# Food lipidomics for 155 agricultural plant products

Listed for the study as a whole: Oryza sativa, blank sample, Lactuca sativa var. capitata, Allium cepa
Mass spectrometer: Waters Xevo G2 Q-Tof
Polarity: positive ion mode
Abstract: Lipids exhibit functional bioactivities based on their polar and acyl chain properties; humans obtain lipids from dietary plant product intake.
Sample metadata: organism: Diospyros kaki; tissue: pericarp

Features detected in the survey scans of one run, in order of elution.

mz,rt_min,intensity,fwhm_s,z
1048.767,5.78,3.4e2,2,-
207.158,5.78,3.2e2,4,-
301.223,5.79,4.5e2,1,-
1052.735,5.79,4.3e2,4,-
787.577,5.79,4.1e2,2,-
1052.692,5.79,4.0e2,2,-
837.645,5.79,5.4e2,4,-
1051.710,5.79,4.7e2,3,-
129.104,5.79,3.4e2,1,-
134.060,5.79,3.3e2,2,-
796.630,5.79,5.6e2,3,-
139.126,5.79,4.8e2,3,-
756.545,5.80,5.3e2,2,-
1048.795,5.80,4.2e2,3,-
804.647,5.80,3.2e2,4,1
842.692,5.81,4.8e2,1,-
171.154,5.81,4.4e2,2,-
810.632,5.81,5.1e2,5,-
826.638,5.81,3.9e2,3,-
397.392,5.81,3.2e2,2,-
803.632,5.82,5.7e2,2,-
854.686,5.82,9.0e2,2,-
169.135,5.82,7.7e2,6,-
732.553,5.82,3.7e2,3,-
782.578,5.83,3.6e2,3,-
149.932,5.83,1.0e3,10,-
836.640,5.83,6.5e2,4,-
778.617,5.83,4.0e2,2,-
760.582,5.83,3.6e2,2,-
842.678,5.83,7.2e2,3,-
1052.782,5.83,5.2e2,3,-
171.150,5.83,4.7e2,3,-
554.440,5.83,3.8e2,2,-
814.626,5.83,3.4e2,2,-
147.927,5.84,9.4e2,2,-
803.650,5.84,6.1e2,3,-
1035.757,5.84,5.8e2,2,-
1029.795,5.84,5.8e2,2,-
397.381,5.84,4.4e2,5,-
128.108,5.84,4.4e2,3,-
151.127,5.84,3.2e2,3,-
777.610,5.84,6.4e2,5,-
796.642,5.84,4.6e2,4,-
979.776,5.84,4.3e2,3,-
855.682,5.84,4.2e2,4,-
605.499,5.84,3.8e2,2,-
812.630,5.85,8.0e2,4,-
655.567,5.85,7.0e2,2,-
125.107,5.85,4.6e2,6,-
786.598,5.85,4.6e2,2,-
114.093,5.85,3.8e2,3,-
758.585,5.85,3.8e2,1,-
139.123,5.86,4.7e2,3,-
688.474,5.86,4.3e2,2,1
654.624,5.86,3.8e2,3,-
756.555,5.86,4.9e2,4,-
167.034,5.86,3.6e2,2,-
1053.782,5.86,3.5e2,2,-
803.623,5.86,5.4e2,6,-
824.608,5.86,5.1e2,3,-
714.508,5.86,4.6e2,2,-
1004.751,5.86,3.8e2,2,-
779.637,5.87,5.0e2,3,-
338.346,5.87,3.2e2,3,-
837.639,5.87,6.8e2,2,-
427.360,5.87,5.1e2,2,-
978.750,5.87,4.0e2,2,-
796.625,5.87,4.0e2,3,1
169.131,5.88,8.0e2,3,-
786.605,5.88,5.0e2,2,-
814.636,5.88,3.8e2,1,-
640.592,5.88,1.1e3,1,-
654.642,5.88,3.3e2,2,-
716.513,5.88,3.2e2,2,-
761.227,5.89,6.7e2,2,-
795.623,5.89,4.7e2,7,-
794.610,5.89,6.2e2,5,-
685.653,5.89,5.4e2,2,-
1044.834,5.89,3.4e2,1,-
147.931,5.90,7.6e2,3,-
199.168,5.90,4.2e2,2,-
778.609,5.90,5.7e2,1,-
1044.806,5.90,7.4e2,3,-
761.216,5.90,6.9e2,4,-
554.443,5.90,6.1e2,1,-
810.637,5.90,5.2e2,2,-
129.103,5.90,4.3e2,5,-
855.686,5.90,4.0e2,2,-
836.635,5.90,3.4e2,1,-
183.149,5.91,4.8e2,5,-
1009.744,5.91,4.6e2,2,-
128.108,5.91,4.5e2,4,-
786.607,5.91,3.4e2,3,-
1017.774,5.91,3.2e2,3,1
810.600,5.91,9.3e2,2,-
758.579,5.91,3.2e2,2,-
802.618,5.92,6.7e2,3,-
714.505,5.92,6.2e2,3,-
551.413,5.92,4.7e2,2,-
793.614,5.92,4.6e2,3,-
759.227,5.92,8.7e2,2,-
1024.693,5.92,3.8e2,2,-
565.399,5.92,3.2e2,2,-
822.630,5.93,4.4e2,3,-
688.484,5.93,3.8e2,3,-
125.109,5.93,3.5e2,3,-
688.611,5.93,6.4e2,3,-
777.618,5.93,5.6e2,5,-
1005.790,5.93,5.5e2,3,-
151.124,5.93,4.4e2,4,-
535.432,5.93,3.6e2,2,-
668.669,5.93,3.4e2,2,-
338.339,5.94,6.2e2,4,-
690.507,5.94,5.6e2,3,-
551.425,5.94,3.4e2,3,-
279.158,5.94,3.3e2,2,-
171.150,5.95,5.4e2,3,-
425.377,5.95,4.2e2,3,-
437.340,5.95,4.0e2,2,-
796.640,5.95,6.0e2,5,-
553.532,5.95,3.6e2,2,-
758.558,5.96,3.5e2,4,-
114.092,5.96,3.2e2,4,-
1004.783,5.96,6.4e2,1,-
688.496,5.96,4.5e2,1,-
1072.780,5.96,3.7e2,2,-
693.580,5.96,9.3e2,4,-
427.377,5.96,6.0e2,5,-
794.592,5.96,5.2e2,2,-
128.110,5.96,4.5e2,2,-
392.288,5.96,4.2e2,6,-
802.633,5.96,3.3e2,3,-
1028.785,5.97,7.4e2,1,-
139.124,5.97,4.5e2,3,-
640.568,5.97,3.6e2,3,-
795.611,5.97,4.0e2,4,-
779.644,5.97,3.3e2,3,-
1002.761,5.98,1.0e3,2,-
980.772,5.98,4.7e2,2,-
603.498,5.98,4.2e2,2,-
188.960,5.98,1.0e3,1,-
694.580,5.98,5.9e2,3,-
803.641,5.98,4.5e2,1,-
1006.777,5.98,3.3e2,2,-
886.725,5.99,4.4e2,1,-
1033.736,5.99,3.4e2,3,-
147.934,5.99,9.6e2,4,-
747.597,5.99,5.7e2,3,-
702.634,5.99,4.6e2,3,-
717.668,5.99,3.4e2,2,-
301.214,5.99,3.9e2,4,-
779.622,5.99,3.6e2,2,-
610.467,5.99,3.5e2,2,-
780.635,5.99,3.3e2,3,-
1029.766,6.00,8.5e2,2,-
862.667,6.00,8.2e2,2,-
675.632,6.00,4.4e2,2,-
797.640,6.00,4.4e2,3,-
782.562,6.00,3.6e2,4,-
756.564,6.00,3.5e2,2,-
718.538,6.00,3.3e2,3,-
679.561,6.00,5.1e2,3,-
551.422,6.00,4.9e2,2,-
183.149,6.00,4.0e2,1,-
425.379,6.01,5.4e2,2,-
793.653,6.01,3.4e2,2,-
715.630,6.01,8.5e2,3,-
716.646,6.01,8.4e2,4,-
678.590,6.01,7.8e2,1,-
659.591,6.01,7.7e2,2,-
794.613,6.01,7.2e2,2,-
714.510,6.01,6.3e2,3,-
188.962,6.01,5.3e2,2,-
557.456,6.02,5.2e2,2,-
688.472,6.02,4.0e2,2,-
840.653,6.02,3.9e2,3,1
688.624,6.02,3.7e2,3,-
861.636,6.02,6.8e2,2,-
700.244,6.02,6.5e2,3,-
167.033,6.02,3.9e2,5,-
784.601,6.02,3.4e2,2,-
821.635,6.02,3.2e2,2,-
479.487,6.03,5.2e2,2,-
553.441,6.03,5.0e2,2,-
698.247,6.03,9.7e2,4,-
171.148,6.03,6.1e2,4,-
795.627,6.03,5.3e2,3,-
392.299,6.03,4.5e2,2,-
395.424,6.03,3.6e2,3,-
699.262,6.03,9.9e2,3,-
828.641,6.03,6.7e2,4,1
698.236,6.04,6.8e2,3,-
835.631,6.04,6.6e2,6,-
858.703,6.04,5.8e2,2,-
856.727,6.04,4.9e2,1,-
395.362,6.04,4.5e2,2,-
139.123,6.04,4.5e2,2,-
688.499,6.04,4.3e2,3,-
111.089,6.04,3.9e2,2,-
829.657,6.04,3.9e2,2,-
